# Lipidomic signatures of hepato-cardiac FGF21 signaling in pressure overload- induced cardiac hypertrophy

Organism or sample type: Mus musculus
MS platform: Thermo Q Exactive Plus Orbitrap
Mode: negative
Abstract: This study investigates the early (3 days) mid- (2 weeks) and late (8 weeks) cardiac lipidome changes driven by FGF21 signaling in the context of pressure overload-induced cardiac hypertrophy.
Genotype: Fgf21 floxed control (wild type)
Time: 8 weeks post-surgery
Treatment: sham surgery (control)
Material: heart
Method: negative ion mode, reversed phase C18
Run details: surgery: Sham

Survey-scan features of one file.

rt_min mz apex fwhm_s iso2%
6.49 580.4947 1.8e5 5 -
6.49 399.0101 1.1e5 8 -
6.49 842.5477 1.0e5 5 -
6.49 327.2331 9.0e4 13 -
6.49 559.0410 8.9e4 8 -
6.49 463.0220 8.7e4 9 -
6.49 180.8547 8.6e4 11 -
6.49 243.8237 7.8e4 9 -
6.49 184.8575 7.8e4 6 -
6.49 671.0342 6.6e4 6 -
6.51 904.4443 3.9e5 11 30
6.51 886.4554 2.8e5 8 -
6.51 936.4550 1.7e5 9 -
6.51 210.8477 1.5e5 8 -
6.51 179.8558 1.5e5 9 -
6.51 856.5113 1.4e5 9 -
6.51 182.8554 1.2e5 14 -
6.51 211.8490 1.1e5 11 -
6.51 609.0382 1.0e5 7 -
6.51 351.0086 8.6e4 6 -
6.51 208.8480 8.4e4 13 -
6.51 240.8247 7.7e4 8 -
6.51 244.8227 7.1e4 9 -
6.51 449.0067 6.3e4 29 -
6.53 431.0159 9.3e4 6 -
6.53 231.9311 7.0e4 8 -
6.54 939.4578 1.0e5 7 -
6.54 235.0029 8.7e4 13 -
6.54 543.0462 8.3e4 21 -
6.54 214.9927 7.8e4 6 -
6.54 525.0187 7.5e4 20 -
6.54 787.7979 7.1e4 6 -
6.54 219.0043 6.5e4 40 -
6.55 744.5643 1.6e5 5 -
6.55 887.4583 1.2e5 9 -
6.56 925.3995 2.4e5 8 68
6.56 923.3994 2.2e5 8 -
6.56 284.9984 8.1e4 9 -
6.58 922.4000 2.1e5 8 -
6.58 919.4003 1.4e5 8 -
